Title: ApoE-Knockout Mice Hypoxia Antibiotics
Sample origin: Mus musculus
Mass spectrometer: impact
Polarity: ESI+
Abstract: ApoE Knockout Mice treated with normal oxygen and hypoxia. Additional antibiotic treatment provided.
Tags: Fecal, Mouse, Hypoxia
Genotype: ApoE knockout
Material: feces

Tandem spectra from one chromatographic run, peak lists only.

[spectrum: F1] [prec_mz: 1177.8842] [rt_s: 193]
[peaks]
- [357.2795,100]
- [358.2826,25]
- [375.2894,15]
- [785.5899,9]
- [339.2689,6]
- [786.5919,5]
- [376.2913,4]
- [359.2859,4]

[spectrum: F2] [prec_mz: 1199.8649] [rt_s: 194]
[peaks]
- [415.2818,100]
- [433.2924,28]
- [416.2849,24]
- [413.2659,22]
- [807.5708,15]
- [808.5753,8]
- [414.2698,6]
- [434.2952,5]
- [417.2882,4]
- [809.5761,2]

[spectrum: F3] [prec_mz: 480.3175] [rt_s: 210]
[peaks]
- [480.3168,100]
- [149.0966,29]
- [145.1059,25]
- [161.1314,25]
- [184.0775,23]
- [189.1656,17]
- [95.0829,16]
- [177.1638,15]
- [285.2443,15]
- [159.1202,14]
- [211.1428,14]
- [109.1043,13]
- [191.1093,12]
- [139.0799,12]
- [211.2164,12]
- [221.1549,12]
- [131.0912,11]
- [409.3074,11]
- [421.3632,11]
- [91.0450,11]
- [140.0350,11]
- [313.2711,11]

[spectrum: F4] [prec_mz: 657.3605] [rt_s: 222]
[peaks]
- [207.0061,100]
- [173.0214,68]
- [98.9843,49]
- [317.0618,49]
- [281.0454,44]
- [109.0283,32]
- [243.0272,32]
- [155.0108,25]
- [127.0401,23]
- [171.0068,19]
- [225.0177,17]
- [140.9953,16]
- [183.0053,16]
- [97.0266,13]
- [208.0102,11]
- [263.0334,10]
- [244.0293,8]
- [145.0503,7]
- [147.0780,7]
- [225.1291,7]
- [299.0511,7]
- [137.0070,6]

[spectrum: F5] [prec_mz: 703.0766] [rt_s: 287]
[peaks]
- [439.3564,100]
- [479.3487,81]
- [457.3654,40]
- [184.0732,35]
- [421.3454,29]
- [440.3590,29]
- [219.1762,22]
- [245.1908,22]
- [480.3542,20]
- [201.1655,16]
- [422.3538,16]
- [135.1156,15]
- [273.2197,14]
- [381.3158,14]
- [271.2069,13]
- [458.3686,12]
- [207.1737,11]
- [215.1794,11]
- [189.1663,10]
- [195.1749,10]
- [409.3475,10]
- [175.1499,9]

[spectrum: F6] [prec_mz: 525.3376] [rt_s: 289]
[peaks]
- [525.3389,100]
- [184.0731,89]
- [104.1086,15]
- [341.2722,12]
- [177.1654,12]
- [202.1180,11]
- [191.1476,11]
- [481.3541,11]
- [506.3790,10]
- [434.2593,10]
- [137.1283,9]
- [156.0176,9]
- [450.2688,9]
- [259.1412,9]
- [173.1306,9]
- [375.7782,9]
- [178.1634,9]
- [167.9762,8]
- [305.2569,8]
- [114.0547,8]
- [150.9410,8]
- [354.2755,8]

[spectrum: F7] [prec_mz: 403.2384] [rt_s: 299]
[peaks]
- [188.1072,100]
- [373.1924,96]
- [228.1382,88]
- [202.1232,68]
- [174.0931,61]
- [403.2365,50]
- [388.2117,39]
- [374.1952,32]
- [213.1136,32]
- [173.0844,31]
- [347.1758,27]
- [345.1596,27]
- [387.2060,23]
- [214.1219,22]
- [216.1388,19]
- [176.1082,19]
- [229.1411,17]
- [189.1123,17]
- [203.1216,15]
- [333.1570,15]
- [198.0925,14]
- [190.1191,13]

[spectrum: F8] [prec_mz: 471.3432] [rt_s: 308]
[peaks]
- [471.3434,100]
- [321.2791,14]
- [161.1002,6]
- [81.0716,6]
- [151.0787,6]
- [265.2029,5]
- [457.2812,5]
- [149.1342,5]
- [130.0877,5]
- [202.1010,5]
- [416.2289,5]
- [107.0888,5]
- [149.0626,5]
- [177.0541,5]
- [217.2046,5]
- [261.2709,5]
- [174.1409,5]
- [188.0749,4]
- [322.2737,4]
- [363.2978,4]

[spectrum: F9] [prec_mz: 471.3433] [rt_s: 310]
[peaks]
- [471.3430,100]
- [321.2771,28]
- [152.0754,14]
- [119.0898,11]
- [456.2788,10]
- [247.1747,9]
- [317.0483,9]
- [189.1540,8]
- [344.1883,8]
- [365.2222,8]
- [109.0638,8]
- [189.1212,8]
- [123.0800,8]
- [175.1514,8]
- [151.1094,7]
- [165.0904,7]
- [452.2696,7]
- [293.2289,7]
- [469.3349,7]
- [149.0992,6]
- [98.9797,5]
- [322.2798,5]

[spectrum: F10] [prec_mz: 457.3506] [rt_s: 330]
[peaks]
- [457.3472,100]
- [219.1736,11]
- [121.0998,10]
- [159.1247,9]
- [162.0266,9]
- [107.0826,8]
- [148.9702,8]
- [109.0977,7]
- [193.0853,7]
- [97.1054,7]
- [111.0400,7]
- [95.0927,7]
- [119.0834,7]
- [261.1342,7]
- [394.7653,7]
- [131.0935,6]
- [191.1038,6]
- [257.1096,6]
- [214.0960,6]
- [287.2406,6]
- [391.2675,6]
- [157.1040,6]

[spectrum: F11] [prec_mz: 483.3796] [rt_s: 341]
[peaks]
- [483.3806,100]
- [165.0914,9]
- [481.3483,8]
- [455.3746,6]
- [463.3224,6]
- [286.2162,5]
- [453.3663,5]
- [465.3277,5]
- [326.1938,4]
- [449.2337,4]
- [481.2971,4]
- [372.2502,4]
- [117.0708,4]
- [169.0282,4]
- [454.3485,4]
- [137.0326,3]
- [153.0247,3]
- [258.1673,3]
- [298.1349,3]
- [464.7585,3]
- [399.3214,3]
- [194.1318,3]

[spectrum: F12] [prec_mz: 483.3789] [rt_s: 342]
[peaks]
- [483.3785,100]
- [481.3611,14]
- [465.3410,11]
- [453.3799,10]
- [480.3522,6]
- [167.0406,6]
- [115.0372,5]
- [165.0980,5]
- [162.0190,5]
- [463.3191,5]
- [217.1386,5]
- [221.0898,5]
- [207.1600,5]
- [410.3197,5]
- [481.2885,5]
- [226.0384,4]
- [121.0993,4]
- [203.0613,4]
- [345.2247,4]
- [480.2864,3]
- [453.3494,3]
- [419.2914,3]

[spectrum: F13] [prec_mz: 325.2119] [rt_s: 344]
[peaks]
- [186.2226,100]
- [95.0849,46]
- [187.2249,45]
- [105.0706,29]
- [121.1019,28]
- [247.2217,25]
- [130.0741,23]
- [151.1118,22]
- [171.0120,22]
- [181.0639,19]
- [306.2057,19]
- [184.2062,17]
- [311.2841,15]

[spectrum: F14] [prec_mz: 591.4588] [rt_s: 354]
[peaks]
- [591.4559,100]
- [321.2383,33]
- [293.2090,20]
- [294.2221,8]
- [121.1063,7]
- [322.2419,6]
- [549.3587,6]
- [318.3296,6]
- [295.1888,6]
- [200.1466,5]
- [119.0855,5]
- [365.1955,5]
- [546.2779,5]
- [321.1766,5]
- [459.3311,5]
- [242.8452,5]
- [253.1875,5]
- [287.9767,5]
- [321.3460,5]
- [294.1935,4]

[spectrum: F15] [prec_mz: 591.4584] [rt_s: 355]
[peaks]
- [591.4599,100]
- [293.2097,26]
- [321.2416,14]
- [322.2450,6]
- [294.2157,4]
- [133.1030,3]
- [540.2628,3]
- [172.0292,3]
- [441.3719,2]
- [271.2133,2]
- [296.1785,2]
- [447.0547,2]
- [264.2649,2]
- [111.1215,2]
- [236.2294,2]
- [310.3073,2]
- [533.2513,2]
- [589.3667,2]
- [343.1588,2]
- [311.2259,2]

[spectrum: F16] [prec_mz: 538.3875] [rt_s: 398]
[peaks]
- [400.2844,100]
- [258.1848,67]
- [401.2849,42]
- [372.2549,24]
- [230.1528,17]
- [286.2130,16]
- [217.1419,15]
- [228.1379,10]
- [259.1881,10]
- [356.2197,10]
- [357.2314,9]
- [282.2819,9]
- [373.2586,9]
- [382.2712,9]
- [384.2480,8]
- [231.1640,8]
- [371.2448,8]
- [522.5154,8]
- [284.2854,7]
- [216.1397,7]
- [354.2195,7]
- [355.2417,7]

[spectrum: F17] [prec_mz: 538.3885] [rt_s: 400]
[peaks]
- [258.1850,100]
- [400.2826,44]
- [372.2520,16]
- [401.2855,16]
- [230.1554,13]
- [259.1872,12]
- [242.1580,11]
- [356.2074,10]
- [228.1380,10]
- [373.2538,10]
- [217.1477,9]
- [402.2990,8]
- [229.1415,8]
- [358.2411,7]
- [216.1273,6]
- [282.2789,6]
- [523.3544,6]
- [244.1604,6]
- [188.1054,6]
- [214.1259,5]
- [328.1916,5]
- [213.1267,5]

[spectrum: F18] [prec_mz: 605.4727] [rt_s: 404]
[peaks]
- [605.4734,100]
- [307.2243,26]
- [321.2397,24]
- [310.1226,5]
- [308.2300,4]
- [148.0989,4]
- [309.1180,4]
- [97.0740,3]
- [119.0898,3]
- [350.1768,3]
- [307.1245,3]
- [137.1306,3]
- [175.1513,3]
- [189.1047,3]
- [396.3771,3]
- [465.1752,3]
- [243.0811,3]
- [321.1250,3]
- [365.3287,3]
- [553.2348,3]
- [177.0938,3]
- [247.1340,3]

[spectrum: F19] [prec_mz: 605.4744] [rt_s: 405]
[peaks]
- [605.4727,100]
- [307.2253,26]
- [321.2398,14]
- [308.2303,5]
- [322.2447,3]
- [395.2597,2]
- [309.1298,2]
- [309.2254,2]
- [363.3065,2]
- [117.0902,2]
- [253.2096,2]
- [426.2746,2]
- [235.1123,2]
- [292.1958,2]
- [603.5004,2]
- [232.0809,2]
- [366.7383,2]
- [255.2289,2]
- [268.3120,2]
- [342.3323,2]
- [562.3586,1]
- [348.2491,1]

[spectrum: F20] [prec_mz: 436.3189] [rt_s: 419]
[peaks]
- [364.2274,100]
- [380.2576,44]
- [336.1953,34]
- [365.2314,32]
- [436.3214,20]
- [324.1948,15]
- [217.1470,14]
- [188.1082,14]
- [381.2658,12]
- [308.1666,10]
- [337.2018,8]
- [351.2156,8]
- [202.1235,7]
- [366.2291,5]
- [294.1559,5]
- [325.2000,5]
- [380.1875,4]
- [218.1534,4]
- [352.2199,4]
- [379.2496,4]
- [278.1526,4]
- [295.1422,4]

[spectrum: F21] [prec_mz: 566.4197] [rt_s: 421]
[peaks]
- [286.2163,100]
- [400.2840,71]
- [401.2869,26]
- [287.2197,18]
- [228.1396,14]
- [230.1538,10]
- [215.1340,8]
- [282.2807,7]
- [202.1222,7]
- [356.2243,6]
- [371.2469,6]
- [382.2762,6]
- [217.1445,5]
- [384.2534,5]
- [258.1867,5]
- [188.1074,4]
- [242.1548,4]
- [428.3105,4]
- [201.1086,4]
- [310.3130,4]
- [229.1481,4]
- [383.2660,3]

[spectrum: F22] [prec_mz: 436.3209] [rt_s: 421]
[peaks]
- [364.2274,100]
- [380.2590,43]
- [365.2292,39]
- [217.1481,26]
- [336.1940,25]
- [436.3171,17]
- [324.1960,15]
- [308.1538,14]
- [188.1065,9]
- [218.1489,9]
- [382.2643,9]
- [337.1957,9]
- [364.1699,8]
- [153.0496,7]
- [338.1963,7]
- [198.0871,7]
- [95.0734,6]
- [202.1229,6]
- [241.0952,6]
- [322.1803,6]
- [334.2130,6]
- [381.2577,6]
